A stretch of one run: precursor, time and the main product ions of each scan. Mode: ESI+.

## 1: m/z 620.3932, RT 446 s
620.394[999] 540.011[610] 584.383[583] 321.240[408] 477.994[389]
393.966[318] 558.013[295] 584.876[278] 455.993[256] 475.992[233]
413.985[231] 591.399[216] 382.987[179] 457.015[164] 385.317[149]
591.891[149] 117.092[147] 241.954[145] 311.996[145] 187.116[143]
220.934[143] 349.965[143] 464.345[141] 269.193[139] 272.957[139]
292.897[139] 415.972[139] 141.057[137] 290.923[137] 291.117[137]
373.225[137] 303.144[135] 325.883[135] 137.062[132] 183.121[132]
345.226[132]

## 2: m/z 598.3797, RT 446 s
598.382[999] 562.865[192] 562.371[153] 569.882[110] 133.083[109]
321.237[97] 294.924[84] 533.361[82] 481.892[81] 283.920[80]
374.853[78] 358.843[76] 385.969[70] 570.376[70] 291.195[69]
133.109[67] 311.290[67] 319.200[66] 567.554[66] 343.222[65]
420.797[65] 501.102[65] 130.071[64] 361.187[64] 590.921[64]
448.268[63] 129.099[62] 95.089[61] 301.989[61] 347.134[61]
399.811[61] 307.183[60] 108.087[59] 221.156[59] 283.103[59]
297.247[59]

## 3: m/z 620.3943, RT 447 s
620.393[999] 540.012[290] 475.998[141] 541.012[140] 395.971[135]
455.986[131] 331.220[124] 333.248[124] 415.971[111] 331.950[97]
321.244[92] 585.757[92] 611.647[90] 291.940[89] 391.980[89]
405.848[87] 592.389[87] 320.195[85] 289.947[81] 558.015[81]
393.975[80] 391.236[79] 352.936[78] 125.064[75] 248.986[75]
347.208[74] 350.889[74] 591.375[74] 371.966[72] 478.983[72]
427.672[71] 505.365[71] 434.962[70] 584.887[70] 293.197[68]
337.140[68]

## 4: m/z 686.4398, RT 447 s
686.432[999] 657.933[171] 551.123[148] 133.088[138] 99.083[136]
506.814[129] 336.680[127] 313.194[119] 527.770[117] 567.322[117]
454.346[114] 569.626[105] 683.460[105] 207.124[103] 299.207[103]
546.958[103] 596.079[103] 307.172[101] 499.790[101] 550.810[101]
657.438[101] 147.064[100] 332.846[100] 396.849[100] 607.823[100]
307.231[98] 550.302[98] 253.147[96] 277.217[96] 302.155[96]
569.265[96] 239.053[94] 598.226[94] 666.386[94] 287.144[93]
352.249[93]

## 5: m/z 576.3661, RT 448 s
576.367[999] 547.887[130] 301.146[117] 540.347[97] 165.138[91]
485.498[91] 547.364[87] 547.939[87] 543.819[86] 411.167[84]
353.040[78] 446.237[78] 272.153[77] 548.852[77] 369.869[76]
131.066[74] 129.104[73] 263.189[73] 573.832[73] 132.049[72]
330.392[72] 507.548[72] 104.053[71] 455.800[71] 112.045[70]
301.892[70] 231.152[68] 330.150[68] 243.161[67] 302.141[67]
382.831[67] 408.250[67] 422.822[67] 196.130[66] 291.228[66]
309.199[66]

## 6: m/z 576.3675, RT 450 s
576.367[999] 301.143[140] 547.377[104] 164.916[73] 368.876[73]
108.086[69] 217.200[68] 233.166[66] 361.863[66] 518.680[64]
356.204[63] 221.155[62] 131.041[61] 375.203[61] 103.039[60]
129.100[59] 528.597[58] 344.170[57] 101.072[56] 144.038[56]
242.190[56] 555.448[56] 104.053[55] 176.066[55] 117.101[54]
319.164[54] 351.190[54] 547.886[54] 228.127[53] 321.256[53]
516.351[53] 242.155[53] 263.002[53] 372.240[52] 496.431[52]
353.082[51]

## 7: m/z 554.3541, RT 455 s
554.354[999] 525.350[152] 144.073[118] 362.013[118] 525.767[111]
386.215[105] 251.187[97] 495.258[97] 175.139[93] 177.096[93]
398.852[91] 461.168[90] 242.922[88] 525.868[88] 350.892[87]
174.038[85] 280.926[85] 355.087[85] 321.245[82] 118.097[80]
216.980[80] 333.194[80] 386.832[80] 155.105[79] 265.118[79]
360.192[79] 463.258[79] 492.788[79] 320.861[76] 313.190[74]
332.215[74] 497.264[74] 442.796[73] 538.179[73] 381.160[71]
477.155[71]

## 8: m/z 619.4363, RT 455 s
619.440[999] 540.005[793] 477.990[442] 455.986[313] 475.987[302]
103.080[234] 558.018[206] 95.089[185] 250.929[182] 393.976[182]
419.843[182] 415.962[173] 457.988[168] 301.140[164] 347.186[161]
160.059[159] 395.965[159] 288.936[154] 351.957[154] 426.813[154]
164.927[152] 165.093[150] 103.010[147] 99.083[145] 292.944[145]
558.075[143] 173.090[140] 347.119[140] 367.968[140] 414.795[140]
482.371[140] 119.086[138] 198.994[138] 271.930[138] 274.934[138]
311.255[138]

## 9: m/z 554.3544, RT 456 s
554.354[999] 331.171[158] 525.350[149] 375.191[133] 497.304[131]
255.093[123] 469.314[123] 365.337[121] 373.230[119] 189.040[116]
341.244[116] 189.163[114] 344.217[114] 533.843[114] 361.332[109]
153.003[107] 315.160[107] 338.872[107] 385.449[107] 105.066[103]
526.346[103] 338.217[102] 375.923[102] 384.891[102] 103.040[100]
279.093[100] 451.211[100] 185.129[98] 193.151[98] 490.848[98]
494.669[98] 516.850[98] 238.156[96] 282.154[96] 310.238[96]
372.838[96]

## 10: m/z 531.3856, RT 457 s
531.387[999] 496.324[100] 201.097[79] 260.137[64] 309.916[60]
255.010[59] 360.369[59] 442.232[59] 250.979[58] 326.917[58]
430.121[58] 117.090[57] 204.921[57] 338.894[57] 346.205[56]
250.035[55] 286.027[55] 109.000[55] 442.842[55] 371.236[54]
383.819[54] 129.003[53] 252.152[53] 289.091[53] 334.922[53]
429.285[53] 467.782[53] 128.951[52] 411.244[52] 503.365[52]
235.125[50] 251.083[50] 283.063[50] 332.175[50] 337.202[50]
197.027[49]

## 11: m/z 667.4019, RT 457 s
667.401[999] 664.437[148] 664.462[124] 193.124[106] 317.175[94]
307.214[92] 454.782[87] 456.938[85] 629.429[85] 630.392[85]
131.071[84] 200.190[82] 345.033[82] 383.839[82] 552.261[82]
568.151[82] 583.742[82] 664.942[82] 142.942[81] 502.215[81]
120.084[80] 201.097[80] 495.298[80] 635.392[80] 346.205[78]
359.871[78] 620.409[78] 610.762[77] 619.484[77] 69.015[75]
341.391[75] 389.864[75] 440.978[75] 522.803[74] 589.394[74]
635.910[74]

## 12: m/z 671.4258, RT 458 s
671.421[999] 668.434[212] 642.408[162] 669.421[139] 635.922[138]
315.132[122] 668.399[119] 635.413[107] 84.081[101] 424.831[97]
103.074[96] 143.078[94] 329.879[94] 210.162[92] 124.944[90]
375.311[88] 384.864[88] 173.119[86] 313.190[86] 433.202[86]
321.897[85] 196.147[84] 505.137[84] 588.772[84] 195.110[82]
577.777[81] 222.891[77] 234.178[77] 361.317[77] 490.769[77]
643.434[77] 117.089[76] 146.109[76] 338.261[76] 385.239[76]
421.858[76]

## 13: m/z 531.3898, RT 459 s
531.387[999] 234.912[152] 156.080[136] 176.999[121] 503.102[120]
180.085[114] 366.836[114] 497.282[114] 253.191[107] 199.129[105]
197.019[98] 335.250[98] 373.364[98] 364.923[96] 389.841[96]
423.157[96] 427.306[95] 187.156[93] 284.060[93] 345.200[93]
263.134[91] 291.242[91] 331.209[91] 240.924[89] 267.080[89]
382.846[89] 289.216[87] 496.326[86] 280.044[84] 373.268[84]
513.756[84] 165.090[82] 308.064[82] 386.199[80] 402.981[78]
365.227[77]

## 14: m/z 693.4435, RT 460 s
693.443[999] 533.330[82] 481.303[79] 473.961[77] 577.253[77]
461.843[76] 425.824[74] 206.093[72] 287.125[72] 304.901[72]
115.073[71] 117.095[71] 412.326[71] 664.452[71] 496.268[70]
628.907[70] 664.954[69] 245.072[68] 175.132[67] 338.287[67]
351.139[65] 396.159[65] 539.273[65] 555.617[65] 327.130[64]
363.179[64] 366.251[64] 657.451[64] 416.734[63] 437.197[63]
547.126[61] 639.398[60] 642.445[60] 97.069[59] 131.105[59]
232.833[59]

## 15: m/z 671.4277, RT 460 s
671.427[999] 642.431[118] 117.093[83] 642.927[71] 175.130[69]
668.404[67] 348.296[64] 669.409[60] 620.807[56] 357.169[54]
158.969[53] 361.226[50] 100.115[48] 173.119[48] 498.334[48]
234.182[48] 240.922[48] 361.012[48] 635.500[48] 360.370[47]
642.379[46] 393.189[46] 103.038[43] 190.904[43] 355.226[43]
546.490[43] 493.822[43] 640.406[43] 359.288[42] 669.510[42]
285.161[41] 297.182[41] 453.791[41] 483.075[41] 425.164[41]
210.148[40]

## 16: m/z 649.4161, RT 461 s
649.411[999] 335.254[93] 647.356[84] 620.405[72] 103.045[51]
647.321[51] 271.186[50] 464.333[47] 330.891[46] 641.885[46]
243.164[44] 234.181[44] 252.133[44] 613.410[44] 312.874[43]
405.135[43] 646.871[43] 621.407[41] 329.129[40] 151.003[40]
108.087[38] 241.039[38] 253.901[38] 359.864[38] 437.288[38]
187.154[38] 200.928[38] 418.846[38] 603.591[37] 264.003[37]
341.215[37] 350.867[37] 410.000[37] 421.360[37] 425.365[37]
107.085[36]

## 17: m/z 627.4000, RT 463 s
627.399[999] 598.400[118] 624.377[62] 321.234[45] 175.136[40]
301.136[39] 625.038[37] 598.893[37] 625.379[36] 115.075[36]
467.301[36] 303.188[35] 624.035[35] 226.886[34] 361.179[34]
501.324[34] 591.387[34] 163.099[33] 326.210[33] 89.060[32]
373.280[30] 554.394[30] 140.924[30] 362.861[30] 187.058[28]
280.873[28] 291.109[28] 300.889[28] 331.232[28] 147.096[27]
346.249[27] 423.251[27] 179.105[26] 215.131[26] 217.077[26]
504.307[26]

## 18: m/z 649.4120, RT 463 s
649.411[999] 620.408[197] 486.283[79] 331.221[77] 99.082[74]
347.256[68] 347.160[63] 620.913[63] 231.119[62] 313.204[62]
197.156[61] 213.048[60] 103.040[60] 378.282[58] 468.316[58]
333.340[57] 448.761[57] 423.967[55] 439.202[55] 496.236[55]
257.046[54] 128.947[53] 387.129[53] 292.855[51] 317.232[51]
496.816[51] 101.138[50] 317.178[50] 428.844[50] 472.896[49]
613.399[49] 120.084[48] 308.904[48] 336.257[48] 534.054[48]
163.111[47]

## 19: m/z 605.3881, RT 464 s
605.386[999] 576.380[81] 335.248[60] 576.893[58] 603.430[48]
86.097[46] 301.135[46] 87.046[44] 547.349[44] 262.932[42]
223.176[41] 329.901[41] 455.953[39] 97.102[38] 245.177[38]
302.139[38] 348.294[38] 433.234[38] 577.888[38] 175.094[36]
121.098[36] 305.252[36] 322.262[36] 435.245[36] 291.226[35]
144.840[35] 561.268[35] 603.046[35] 129.103[34] 331.222[33]
335.201[33] 554.394[33] 454.286[33] 531.398[33]

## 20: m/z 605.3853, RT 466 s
605.386[999] 576.880[115] 375.206[96] 331.228[94] 117.090[80]
577.389[59] 340.871[50] 345.329[47] 466.854[47] 471.338[47]
513.135[45] 530.912[45] 576.507[45] 469.525[45] 233.084[44]
233.178[44] 337.107[43] 602.375[43] 203.039[42] 529.776[42]
547.674[42] 137.917[40] 376.209[40] 186.119[40] 559.757[40]
324.858[39] 335.251[39] 551.339[39] 254.154[38] 549.315[38]
567.038[38] 129.069[38] 325.252[38] 547.347[38] 288.156[37]
317.159[37]

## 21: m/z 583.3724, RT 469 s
583.372[999] 554.360[159] 300.884[118] 554.871[106] 331.236[98]
301.147[97] 194.108[88] 394.822[82] 331.211[68] 272.737[66]
308.901[66] 516.337[66] 301.184[65] 447.246[65] 297.229[64]
528.025[64] 408.856[61] 447.292[61] 165.138[60] 230.910[60]
305.241[59] 389.201[59] 534.357[58] 555.396[58] 191.203[57]
329.160[57] 330.894[57] 429.280[57] 525.333[57] 117.092[56]
449.295[56] 581.360[56] 505.321[55] 554.258[54] 176.137[52]
350.892[52]

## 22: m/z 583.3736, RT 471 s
583.371[999] 554.367[127] 268.169[95] 580.395[87] 360.225[86]
410.828[85] 323.215[83] 462.769[83] 149.023[82] 132.987[80]
398.837[80] 312.223[77] 236.945[74] 299.184[74] 567.932[74]
98.982[73] 293.172[73] 371.224[73] 446.787[72] 554.878[72]
558.003[71] 60.920[69] 177.091[68] 328.227[68] 315.029[67]
355.142[67] 509.152[67] 277.117[65] 327.227[65] 439.860[65]
306.221[64] 389.214[64] 223.143[63] 277.173[63] 382.881[63]
581.355[63]

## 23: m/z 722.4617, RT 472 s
722.460[999] 693.963[140] 374.237[135] 373.237[131] 551.320[127]
87.044[101] 173.137[101] 215.145[92] 693.451[87] 345.214[85]
687.435[81] 90.977[80] 129.098[79] 319.139[77] 352.283[76]
146.114[74] 694.436[74] 309.308[73] 337.256[73] 523.331[73]
175.036[70] 668.876[70] 103.040[69] 253.125[69] 301.132[69]
395.257[69] 307.221[68] 335.088[68] 467.353[68] 597.671[68]
686.398[68] 694.977[68] 117.088[66] 299.083[66] 435.249[66]
233.191[64]

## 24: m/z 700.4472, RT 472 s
700.449[999] 373.231[137] 327.229[76] 374.234[62] 297.149[61]
447.288[60] 371.224[60] 333.150[52] 390.866[52] 493.543[48]
671.447[45] 262.200[43] 208.999[43] 87.044[42] 293.097[42]
671.918[41] 539.161[40] 587.085[40] 118.095[40] 274.154[40]
436.815[40] 672.027[40] 208.893[38] 267.057[38] 398.854[38]
670.265[38] 380.904[37] 492.788[37] 321.202[36] 391.192[36]
401.841[36] 381.405[36] 103.041[35] 163.045[35] 660.047[35]
195.148[34]

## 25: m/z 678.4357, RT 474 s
678.435[999] 649.436[58] 175.132[54] 649.959[49] 108.088[44]
351.256[42] 156.110[37] 115.079[37] 650.445[34] 325.206[33]
369.832[32] 649.107[32] 516.333[32] 621.079[31] 191.088[30]
282.171[30] 352.252[30] 148.929[30] 257.046[29] 345.255[29]
639.108[29] 118.101[28] 320.904[28] 548.154[28] 132.990[28]
157.120[28] 351.686[28] 493.314[28] 207.120[27] 153.087[27]
87.046[26] 556.259[26] 631.252[26] 431.178[26] 642.406[26]
350.234[24]

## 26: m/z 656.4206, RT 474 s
656.422[999] 627.424[64] 361.183[46] 627.914[37] 233.179[35]
628.373[30] 401.258[30] 437.159[29] 379.327[28] 99.082[27]
322.868[26] 245.106[25] 116.038[24] 290.083[24] 628.428[24]
620.904[24] 256.257[23] 313.828[23] 373.286[23] 493.128[23]
458.853[22] 505.039[22] 337.209[21] 567.247[21] 264.145[21]
329.193[21] 498.844[21] 501.766[21] 584.987[21] 115.073[20]
163.150[20] 387.235[20] 597.404[20] 653.374[20] 653.501[20]
564.187[20]

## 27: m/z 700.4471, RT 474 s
700.448[999] 327.230[295] 373.231[192] 672.439[149] 370.099[71]
374.235[67] 108.089[63] 665.411[63] 371.247[62] 352.253[59]
236.979[58] 247.045[58] 421.164[58] 631.172[57] 237.114[56]
666.006[56] 55.903[55] 680.423[55] 278.891[55] 215.145[54]
117.096[53] 333.151[52] 94.913[51] 345.237[50] 538.806[50]
174.125[50] 468.019[50] 338.865[49] 620.831[49] 371.159[48]
522.822[48] 327.272[47] 603.447[47] 318.916[45] 359.238[45]
539.115[45]

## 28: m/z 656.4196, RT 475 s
656.420[999] 627.404[71] 627.933[50] 362.181[50] 328.224[47]
628.413[43] 175.132[40] 477.262[40] 303.146[36] 87.046[34]
191.060[30] 654.872[29] 535.303[29] 653.128[29] 371.220[29]
108.085[28] 401.215[27] 163.094[27] 103.046[27] 401.179[27]
623.429[26] 175.036[26] 177.091[26] 426.755[25] 467.353[25]
638.243[25] 117.092[25] 211.918[25] 601.902[25] 186.906[24]
322.890[24] 506.845[24] 120.081[24] 327.230[24] 436.785[23]
115.081[23]

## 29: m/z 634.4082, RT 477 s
634.408[999] 605.404[120] 375.199[102] 108.084[60] 117.093[52]
598.381[49] 375.233[43] 438.302[42] 102.096[39] 204.153[39]
568.473[39] 605.909[39] 309.210[38] 175.131[35] 176.146[35]
180.993[35] 353.273[35] 301.139[35] 343.213[35] 576.764[34]
625.848[34] 373.232[33] 217.106[33] 371.370[32] 433.241[32]
603.439[32] 606.405[32] 298.066[32] 215.122[31] 296.024[31]
201.072[30] 336.249[30] 458.294[30] 233.178[29] 291.231[29]
199.173[29]

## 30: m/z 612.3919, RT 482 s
612.393[999] 583.896[157] 583.386[155] 333.249[97] 273.137[72]
389.241[69] 331.168[67] 274.150[66] 289.050[65] 197.094[64]
299.902[64] 199.990[62] 334.236[62] 438.847[62] 326.874[61]
605.002[61] 247.092[60] 354.899[60] 361.233[60] 584.384[60]
387.215[59] 525.242[59] 116.081[58] 251.190[58] 327.230[57]
308.958[56] 514.729[56] 400.263[55] 117.057[54] 570.949[54]
398.853[53] 197.019[52] 228.073[52] 604.474[52] 341.199[51]
407.262[51]

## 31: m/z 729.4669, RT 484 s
729.466[999] 700.476[85] 701.455[69] 319.189[58] 469.895[53]
115.079[53] 108.082[49] 186.129[49] 103.080[47] 333.150[45]
325.212[45] 681.417[45] 107.109[44] 117.057[44] 157.100[43]
372.182[43] 634.005[43] 693.949[42] 434.092[41] 449.308[41]
494.983[41] 351.246[40] 144.076[40] 503.297[40] 596.451[40]
636.104[40] 187.093[39] 235.116[39] 700.979[39] 307.332[38]
355.255[38] 389.201[38] 591.335[38] 121.059[38] 282.147[38]
611.838[38]

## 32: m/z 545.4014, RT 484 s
545.400[999] 351.275[79] 495.841[79] 343.224[74] 160.089[73]
319.263[72] 240.114[70] 478.658[70] 196.932[69] 227.134[66]
311.100[66] 235.888[65] 240.040[65] 305.144[65] 291.184[63]
513.368[63] 331.205[62] 225.006[61] 143.082[60] 403.208[60]
319.197[58] 158.045[57] 499.242[57] 524.334[57] 213.077[56]
337.201[56] 359.860[56] 503.096[56] 299.220[55] 344.221[55]
454.184[55] 422.817[54] 463.308[54] 335.169[53] 451.252[53]
543.110[53]

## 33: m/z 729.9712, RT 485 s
729.969[999] 186.125[69] 700.976[69] 455.173[67] 157.100[64]
101.078[63] 108.087[61] 325.224[61] 144.078[59] 681.406[58]
667.422[57] 381.244[56] 449.254[52] 175.099[52] 660.946[52]
367.270[51] 175.141[49] 233.174[49] 388.840[46] 479.106[46]
542.976[45] 677.443[45] 164.932[45] 468.858[45] 151.110[44]
333.227[44] 435.170[44] 462.817[43] 544.023[43] 624.357[43]
698.083[43] 282.137[42] 279.229[41] 596.505[41]

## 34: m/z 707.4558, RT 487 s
707.454[999] 405.203[58] 118.090[45] 87.044[31] 116.083[29]
289.122[29] 699.623[27] 186.124[26] 411.175[26] 474.540[26]
678.451[26] 678.954[26] 571.696[25] 658.969[25] 291.225[25]
519.282[25] 260.121[24] 505.332[24] 314.204[24] 205.114[24]
672.939[24] 226.958[23] 117.092[22] 594.361[22] 704.438[22]
115.075[22] 450.830[22] 345.225[21] 232.902[21] 295.180[21]
301.139[21] 416.838[21] 443.307[21] 461.231[20] 501.297[20]
175.128[19]

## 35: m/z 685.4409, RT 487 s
685.439[999] 115.075[45] 656.452[45] 175.136[41] 343.226[37]
389.245[36] 337.207[32] 419.234[32] 651.389[32] 87.053[31]
108.090[28] 518.032[28] 352.107[27] 157.121[26] 325.211[26]
361.194[26] 657.083[26] 134.092[25] 500.296[24] 677.424[24]
360.124[24] 657.123[24] 562.356[24] 658.425[24] 678.463[23]
222.153[23] 546.353[22] 683.426[22] 489.650[22] 103.039[22]
261.132[22] 429.280[22] 456.097[22] 606.568[22] 276.251[21]
347.912[21]

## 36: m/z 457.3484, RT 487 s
457.348[999] 165.093[139] 194.937[110] 193.082[101] 177.102[100]
374.302[93] 455.146[93] 96.090[92] 332.850[92] 141.097[90]
304.928[90] 135.114[87] 149.023[87] 156.037[87] 237.154[87]
213.161[85] 302.137[85] 323.229[85] 405.051[83] 105.068[80]
343.163[80] 166.092[79] 145.972[78] 335.171[78] 341.218[78]
158.198[72] 413.248[72] 288.973[71] 300.849[71] 203.104[67]
205.129[67] 413.072[65] 165.026[64] 281.226[64] 302.870[64]
302.925[64]

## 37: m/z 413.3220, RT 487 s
413.324[999] 259.292[136] 157.090[132] 410.466[127] 343.226[118]
119.085[115] 162.135[112] 275.742[112] 95.051[106] 224.899[106]
97.079[103] 195.176[101] 253.074[101] 327.221[101] 331.216[98]
191.104[97] 212.065[93] 367.152[93] 257.097[92] 369.222[92]
300.887[89] 344.221[89] 345.181[89] 249.196[87] 90.975[86]
151.081[86] 251.174[86] 374.310[86] 372.228[83] 233.992[81]
311.213[81] 134.099[80] 338.872[80] 345.247[80] 295.235[78]
277.210[77]

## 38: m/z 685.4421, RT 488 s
685.439[999] 115.072[57] 108.085[49] 657.442[42] 79.067[40]
172.093[38] 87.051[36] 338.872[34] 157.100[32] 628.756[32]
513.837[30] 300.880[30] 313.189[30] 137.111[28] 546.060[28]
683.429[28] 389.245[28] 205.106[26] 422.429[26] 656.441[25]
681.824[25] 429.787[25] 353.313[25] 386.683[25] 379.226[24]
253.169[24] 649.418[24] 263.150[23] 419.250[23] 625.390[23]
634.932[23] 123.045[23] 420.817[23] 561.324[22] 658.454[22]
673.877[22]

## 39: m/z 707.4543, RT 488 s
707.456[999] 679.452[164] 117.093[136] 705.459[106] 678.458[97]
460.817[74] 407.251[68] 395.141[66] 140.066[63] 256.893[63]
398.833[63] 637.363[63] 115.077[61] 131.077[60] 157.119[60]
301.881[59] 331.216[57] 400.168[57] 99.082[56] 158.960[55]
675.421[55] 420.822[54] 679.952[54] 163.101[53] 278.894[53]
351.246[53] 446.279[53] 573.255[53] 689.161[53] 164.921[52]
259.243[52] 479.319[52] 610.648[52] 664.589[52] 383.177[51]
371.182[50]

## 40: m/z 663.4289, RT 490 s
663.427[999] 634.933[81] 634.423[48] 317.160[42] 161.080[39]
607.360[38] 115.076[35] 85.102[35] 631.370[32] 117.091[29]
133.088[28] 99.085[28] 459.814[27] 259.119[27] 273.827[27]
120.987[26] 550.314[26] 175.036[26] 364.866[26] 554.239[26]
594.215[26] 244.011[25] 278.196[25] 389.247[24] 393.854[24]
660.056[24] 350.259[24] 162.994[23] 446.405[23] 251.183[22]
661.348[22] 327.248[22] 128.951[22] 351.246[22] 375.195[22]
235.000[21]

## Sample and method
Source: Mus musculus
Acquired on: maXis
Treatment: pHMO in drinking water
Material: feces
Treatment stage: Pre-treatment
Time: d0 pre treatment
Method: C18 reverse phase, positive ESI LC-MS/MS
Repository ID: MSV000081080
